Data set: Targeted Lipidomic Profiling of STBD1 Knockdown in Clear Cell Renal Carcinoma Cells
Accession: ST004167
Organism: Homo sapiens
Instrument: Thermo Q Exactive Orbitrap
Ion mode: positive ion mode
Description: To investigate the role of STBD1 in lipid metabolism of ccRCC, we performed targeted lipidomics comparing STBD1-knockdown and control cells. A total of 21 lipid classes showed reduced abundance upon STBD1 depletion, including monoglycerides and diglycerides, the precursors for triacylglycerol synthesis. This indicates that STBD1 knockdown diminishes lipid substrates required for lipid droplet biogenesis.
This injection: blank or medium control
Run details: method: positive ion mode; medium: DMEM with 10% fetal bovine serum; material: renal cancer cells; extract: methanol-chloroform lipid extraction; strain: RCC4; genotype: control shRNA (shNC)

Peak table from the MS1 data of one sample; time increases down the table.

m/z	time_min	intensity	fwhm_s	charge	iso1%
530.4061	2.83	1.5e5	11	1	33
730.5685	2.83	9.8e4	13	1	47
774.5952	2.83	8.9e4	13	1	49
415.2359	2.83	7.9e4	11	1	21
256.2272	2.83	6.9e4	10	1	15
686.5751	2.83	6.0e4	7	1	33
398.3631	2.83	3.7e4	8	-	-
483.2251	2.83	3.6e4	10	-	-
393.3200	2.83	2.7e4	10	-	-
575.7659	2.83	2.6e4	11	3	120
473.1961	2.83	2.5e4	8	-	-
278.2095	2.83	2.4e4	10	-	-
312.3263	2.83	2.3e4	10	-	-
266.1727	2.86	5.7e5	10	1	14
221.1750	2.86	4.9e5	11	1	13
362.3030	2.86	4.2e5	11	1	19
431.3848	2.86	3.7e5	10	1	25
406.2931	2.86	2.6e5	11	1	23
227.2118	2.86	2.3e5	11	1	16
222.1829	2.86	1.3e5	10	1	14
487.4475	2.86	9.4e4	10	1	29
236.1620	2.86	8.3e4	11	-	-
459.4161	2.86	6.3e4	10	1	35
508.3770	2.86	4.9e4	15	1	46
206.1513	2.86	4.0e4	8	-	-
208.1697	2.86	4.0e4	11	-	-
653.8153	2.86	3.6e4	18	3	95
408.3687	2.86	3.4e4	15	-	-
928.1809	2.86	3.2e4	23	2	60
702.5126	2.86	2.8e4	15	3	97
623.4541	2.86	2.5e4	13	2	66
979.2142	2.86	2.4e4	23	-	-
644.4783	2.86	2.4e4	23	-	-
430.3643	2.89	5.7e5	11	1	23
445.4003	2.89	3.5e5	10	1	30
271.2268	2.89	3.2e5	11	1	17
211.1693	2.89	3.1e5	11	1	16
417.3689	2.89	2.3e5	10	1	27
226.1802	2.89	2.1e5	11	-	-
270.2427	2.89	1.4e5	11	1	18
210.1853	2.89	1.3e5	11	1	19
244.1908	2.89	9.5e4	11	-	-
473.4318	2.89	7.5e4	10	1	28
334.3082	2.89	7.0e4	10	-	-
229.1799	2.89	6.5e4	11	-	-
371.1015	2.89	6.2e4	11	-	-
444.3801	2.89	5.2e4	11	-	-
368.3159	2.89	5.0e4	11	-	-
249.1700	2.89	4.4e4	10	-	-
688.1720	2.89	3.9e4	15	-	-
294.1677	2.89	3.6e4	10	-	-
905.6659	2.89	3.3e4	26	-	-
386.3262	2.89	3.1e4	11	-	-
383.3996	2.89	2.9e4	10	-	-
308.2949	2.89	2.6e4	8	-	-
457.4731	2.91	4.5e5	13	1	33
209.1537	2.91	1.2e5	11	1	15
811.6088	2.91	9.6e4	24	-	-
237.1489	2.91	8.5e4	11	-	-
356.3888	2.91	7.3e4	11	1	21
832.6184	2.91	5.5e4	23	2	90
854.6314	2.91	4.4e4	15	2	92
266.1524	2.91	4.1e4	11	-	-
422.2669	2.91	4.1e4	8	-	-
413.4468	2.91	2.6e4	13	-	-
520.3775	2.91	2.4e4	11	-	-
501.4995	2.94	1.2e5	13	1	35
686.5419	2.94	1.1e5	13	1	38
642.5159	2.94	9.9e4	11	1	40
284.2949	2.94	4.7e4	18	-	-
673.4967	2.94	4.6e4	16	3	66
624.4639	2.94	4.6e4	13	3	109
454.2329	2.94	4.4e4	58	-	-
812.1101	2.94	4.0e4	26	-	-
927.6775	2.94	3.8e4	8	-	-
736.5359	2.94	2.6e4	23	3	108
561.4256	2.94	2.6e4	11	-	-
579.4268	2.96	2.4e4	13	-	-
356.3525	2.99	1.7e5	10	1	26
906.1675	2.99	2.7e4	26	-	-
344.2620	3.02	8.1e4	15	1	25
340.3577	3.02	6.4e4	10	1	23
256.2272	3.02	4.7e4	13	-	-
428.4103	3.02	3.5e4	11	-	-
673.1621	3.02	3.5e4	21	-	-
609.7887	3.02	2.9e4	26	3	139
538.3876	3.02	2.7e4	13	-	-
707.3930	3.02	2.4e4	12	1	39
721.8600	3.02	2.3e4	24	3	138
510.3927	3.05	1.9e5	15	1	30
411.3085	3.05	1.4e5	10	1	24
883.6529	3.05	3.9e4	24	2	88
617.5837	3.05	3.7e4	15	1	44
535.4012	3.05	2.3e4	11	-	-
466.3300	3.08	3.4e5	12	1	26
810.6055	3.08	2.0e5	24	2	94
598.4899	3.08	7.3e4	12	1	37
510.2942	3.08	4.1e4	12	-	-
488.3134	3.08	3.9e4	12	-	-
653.2835	3.08	3.0e4	13	-	-
920.6164	3.08	2.4e4	20	1	52
272.2222	3.08	2.3e4	16	-	-
658.4866	3.10	3.9e4	18	3	127
678.5032	3.10	3.2e4	33	-	-
595.1132	3.10	3.1e4	26	3	99
707.1848	3.10	2.9e4	21	3	86
956.6991	3.10	2.2e4	28	2	116
424.2827	3.13	5.4e5	13	-	-
430.3645	3.13	2.3e5	11	1	23
445.4004	3.13	1.5e5	11	-	-
226.1802	3.13	1.3e5	11	-	-
417.3690	3.13	1.1e5	11	1	27
209.1537	3.13	7.1e4	13	-	-
487.4478	3.13	3.7e4	11	-	-
340.3212	3.13	2.8e4	10	-	-
898.6033	3.13	2.7e4	21	2	106
244.1908	3.16	4.3e5	10	1	12
266.1727	3.16	3.9e5	10	1	15
221.1751	3.16	3.5e5	11	-	-
362.3031	3.16	2.9e5	11	1	22
211.1693	3.16	2.1e5	10	-	-
271.2268	3.16	1.9e5	13	1	18
431.3849	3.16	1.6e5	10	1	31
298.3470	3.16	1.2e5	11	1	24
573.5573	3.16	1.1e5	13	1	38
287.2218	3.16	1.1e5	10	1	15
227.2118	3.16	9.5e4	10	1	19
294.1676	3.16	8.5e4	10	-	-
237.1490	3.16	8.4e4	13	1	14
220.1671	3.16	7.8e4	10	-	-
236.1620	3.16	7.5e4	13	1	17
222.1830	3.16	6.3e4	13	-	-
334.3083	3.16	6.2e4	10	1	18
210.1854	3.16	5.8e4	11	-	-
245.1748	3.16	5.8e4	10	-	-
554.4637	3.16	5.8e4	11	1	31
227.1642	3.16	5.1e4	11	-	-
854.5781	3.16	4.5e4	18	2	91
643.8117	3.16	4.5e4	15	3	110
229.1800	3.16	3.8e4	13	-	-
264.1572	3.16	3.1e4	15	-	-
208.1698	3.16	3.0e4	10	-	-
693.1780	3.16	3.0e4	34	3	73
430.3880	3.16	3.0e4	8	-	-
354.4096	3.16	2.7e4	11	-	-
248.1629	3.16	2.5e4	11	-	-
391.3420	3.18	2.5e5	11	1	24
429.2983	3.18	7.9e4	11	1	20
539.3498	3.18	5.0e4	10	1	29
876.5906	3.18	3.6e4	21	2	115
934.6870	3.18	2.8e4	24	1	83
468.3458	3.21	1.2e5	11	1	24
861.6399	3.21	4.9e4	26	2	115
677.8339	3.21	4.3e4	25	3	89
629.1361	3.21	4.3e4	28	3	91
408.3688	3.21	4.1e4	13	-	-
663.4933	3.21	3.6e4	30	-	-
510.4370	3.21	3.5e4	13	-	-
538.4448	3.24	1.2e5	10	1	31
566.0970	3.24	5.8e4	27	3	67
368.4255	3.24	4.3e4	11	1	29
841.1314	3.24	4.1e4	23	-	-
692.5095	3.24	3.2e4	26	3	108
649.1523	3.24	2.8e4	28	-	-
530.5346	3.27	9.1e4	13	-	-
832.5648	3.27	6.0e4	18	2	78
338.0928	3.27	4.5e4	60	-	-
935.1883	3.27	2.7e4	26	2	84
741.2081	3.27	2.6e4	28	3	127
600.1199	3.27	2.5e4	28	3	58
614.4609	3.29	3.0e4	28	-	-
839.6268	3.32	1.9e5	25	2	99
439.3401	3.32	8.1e4	12	1	30
565.7624	3.32	5.4e4	25	1	23
810.5514	3.32	5.4e4	21	2	108
398.4361	3.35	5.6e5	13	1	29
529.5312	3.35	2.5e5	13	-	-
565.3657	3.35	1.5e5	12	1	33
840.6299	3.35	9.2e4	25	-	-
726.5321	3.35	4.0e4	18	-	-
562.4840	3.35	3.6e4	12	1	39
912.6739	3.35	2.9e4	27	2	105
569.3305	3.35	2.6e4	12	-	-
615.1296	3.35	2.3e4	25	-	-
614.7952	3.38	4.4e4	23	-	-
412.4154	3.38	3.1e4	13	-	-
663.8278	3.38	2.9e4	23	-	-
543.3836	3.38	2.8e4	12	-	-
310.3107	3.38	2.2e4	12	-	-
663.1590	3.40	4.7e4	25	1	20
788.5384	3.43	5.4e4	22	2	87
726.8668	3.43	2.5e4	36	3	71
328.3213	3.46	1.0e5	12	1	20
386.3996	3.46	7.7e4	12	1	23
890.6611	3.46	3.1e4	27	2	116
599.7853	3.46	2.8e4	28	-	-
711.8569	3.46	2.7e4	32	3	127
766.5252	3.49	5.2e4	22	2	80
298.3107	3.49	4.1e4	14	-	-
340.3942	3.49	3.3e4	12	1	35
